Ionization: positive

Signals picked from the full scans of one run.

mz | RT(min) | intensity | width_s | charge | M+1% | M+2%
220.039 | 6.49 | 1.5e7 | 16 | 1 | 4 | -
419.316 | 6.49 | 1.8e6 | 19 | - | - | -
238.049 | 6.49 | 1.8e6 | 16 | 1 | 11 | -
218.023 | 6.49 | 1.7e6 | 13 | - | - | -
202.078 | 6.54 | 1.3e6 | 28 | - | - | -
235.180 | 6.59 | 2.6e7 | 13 | 1 | 12 | -
201.008 | 6.59 | 1.8e6 | 38 | 1 | 11 | -
255.970 | 6.59 | 1.6e6 | 13 | - | - | -
117.590 | 6.59 | 1.3e6 | 13 | - | - | -
236.034 | 6.59 | 8.6e5 | 19 | - | - | -
141.959 | 6.64 | 1.4e6 | 44 | - | - | -
145.556 | 6.64 | 9.4e5 | 13 | - | - | -
220.039 | 6.69 | 1.7e7 | 19 | - | - | -
235.181 | 6.69 | 4.0e6 | 13 | - | - | -
236.034 | 6.69 | 9.0e5 | 38 | - | - | -
145.554 | 6.80 | 1.1e6 | 28 | - | - | -
145.555 | 6.85 | 1.3e6 | 25 | - | - | -
253.068 | 6.90 | 4.9e6 | 9 | - | - | -
145.555 | 6.90 | 1.5e6 | 16 | - | - | -
255.970 | 6.90 | 1.3e6 | 38 | - | - | -
221.042 | 7.01 | 9.8e5 | 19 | - | - | -
145.552 | 7.16 | 1.1e6 | 31 | - | - | -
158.974 | 7.16 | 1.1e6 | 78 | - | - | -
218.024 | 7.22 | 9.1e6 | 19 | - | - | -
419.316 | 7.22 | 3.4e6 | 35 | 1 | 29 | -
201.008 | 7.22 | 2.3e6 | 56 | - | - | -
238.050 | 7.22 | 2.1e6 | 69 | - | - | -
187.082 | 7.22 | 1.9e6 | 35 | - | - | -
177.034 | 7.22 | 1.8e6 | 132 | - | - | -
184.986 | 7.22 | 1.7e6 | 22 | - | - | -
141.959 | 7.22 | 1.3e6 | 25 | - | - | -
298.017 | 7.22 | 1.3e6 | 19 | - | - | -
110.020 | 7.22 | 1.3e6 | 279 | - | - | -
270.022 | 7.22 | 1.2e6 | 38 | - | - | -
288.032 | 7.22 | 1.1e6 | 19 | - | - | -
202.078 | 7.22 | 9.7e5 | 35 | - | - | -
308.091 | 7.27 | 1.1e6 | 13 | - | - | -
220.039 | 7.32 | 1.5e7 | 41 | - | - | -
245.186 | 7.37 | 8.3e5 | 13 | - | - | -
419.316 | 7.48 | 1.5e6 | 35 | - | - | -
380.095 | 7.58 | 1.3e6 | 19 | - | - | -
145.551 | 7.58 | 1.3e6 | 22 | - | - | -
279.572 | 7.58 | 1.2e6 | 13 | 2 | 20 | -
255.969 | 7.69 | 9.0e5 | 19 | - | - | -
201.008 | 7.74 | 1.6e6 | 19 | - | - | -
447.347 | 7.74 | 1.3e6 | 19 | - | - | -
221.043 | 7.74 | 1.2e6 | 41 | - | - | -
145.550 | 7.79 | 1.2e6 | 28 | - | - | -
145.550 | 7.79 | 8.7e5 | 16 | - | - | -
220.039 | 7.95 | 1.5e7 | 41 | - | - | -
201.008 | 7.95 | 1.7e6 | 35 | - | - | -
255.970 | 7.95 | 1.2e6 | 41 | - | - | -
218.024 | 8.00 | 5.5e6 | 19 | - | - | -
447.347 | 8.00 | 1.4e6 | 41 | - | - | -
187.082 | 8.00 | 9.5e5 | 31 | - | - | -
145.550 | 8.05 | 1.4e6 | 28 | - | - | -
291.101 | 8.16 | 2.0e7 | 9 | - | - | -
145.548 | 8.16 | 1.3e6 | 19 | - | - | -
279.065 | 8.16 | 1.3e6 | 13 | - | - | -
145.550 | 8.16 | 8.6e5 | 16 | - | - | -
220.039 | 8.21 | 1.3e7 | 13 | - | - | -
238.050 | 8.21 | 1.3e6 | 47 | - | - | -
459.738 | 8.21 | 9.6e5 | 13 | - | - | -
218.044 | 8.21 | 8.6e5 | 66 | - | - | -
202.016 | 8.21 | 8.6e5 | 72 | - | - | -
145.548 | 8.26 | 1.4e6 | 28 | - | - | -
145.546 | 8.32 | 1.5e6 | 44 | - | - | -
218.024 | 8.37 | 5.6e6 | 19 | - | - | -
177.034 | 8.37 | 1.2e6 | 13 | - | - | -
184.986 | 8.37 | 1.1e6 | 38 | - | - | -
145.547 | 8.37 | 9.7e5 | 13 | - | - | -
145.547 | 8.42 | 8.3e5 | 19 | - | - | -
141.959 | 8.47 | 1.1e6 | 53 | - | - | -
187.082 | 8.47 | 8.3e5 | 19 | - | - | -
419.316 | 8.68 | 1.7e6 | 56 | - | - | -
255.970 | 8.68 | 1.1e6 | 31 | - | - | -
220.039 | 8.79 | 9.5e6 | 13 | - | - | -
1010.601 | 8.79 | 2.5e6 | 13 | 2 | 91 | -
1023.829 | 8.79 | 2.2e6 | 13 | 2 | 93 | -
1010.350 | 8.79 | 1.8e6 | 13 | 2 | 168 | -
1024.079 | 8.79 | 1.5e6 | 16 | 2 | 79 | -
238.050 | 8.84 | 1.1e6 | 13 | - | - | -
1046.614 | 8.89 | 1.2e6 | 13 | 2 | 147 | -
1037.307 | 8.89 | 1.1e6 | 16 | - | - | -
177.034 | 8.94 | 1.1e6 | 35 | - | - | -
145.545 | 9.00 | 1.2e6 | 25 | - | - | -
218.024 | 9.05 | 5.3e6 | 35 | 1 | 10 | -
218.024 | 9.15 | 6.0e6 | 19 | - | - | -
201.008 | 9.15 | 1.9e6 | 16 | - | - | -
419.316 | 9.15 | 1.7e6 | 35 | - | - | -
344.093 | 9.15 | 1.7e6 | 22 | 2 | 28 | -
221.043 | 9.15 | 1.2e6 | 25 | - | - | -
145.543 | 9.15 | 1.0e6 | 13 | - | - | -
184.985 | 9.15 | 9.1e5 | 22 | - | - | -
184.986 | 9.26 | 1.2e6 | 47 | - | - | -
145.543 | 9.26 | 1.2e6 | 13 | - | - | -
218.044 | 9.26 | 9.8e5 | 47 | - | - | -
220.039 | 9.31 | 1.1e7 | 16 | - | - | -
238.050 | 9.31 | 1.2e6 | 31 | - | - | -
145.542 | 9.36 | 1.4e6 | 22 | - | - | -
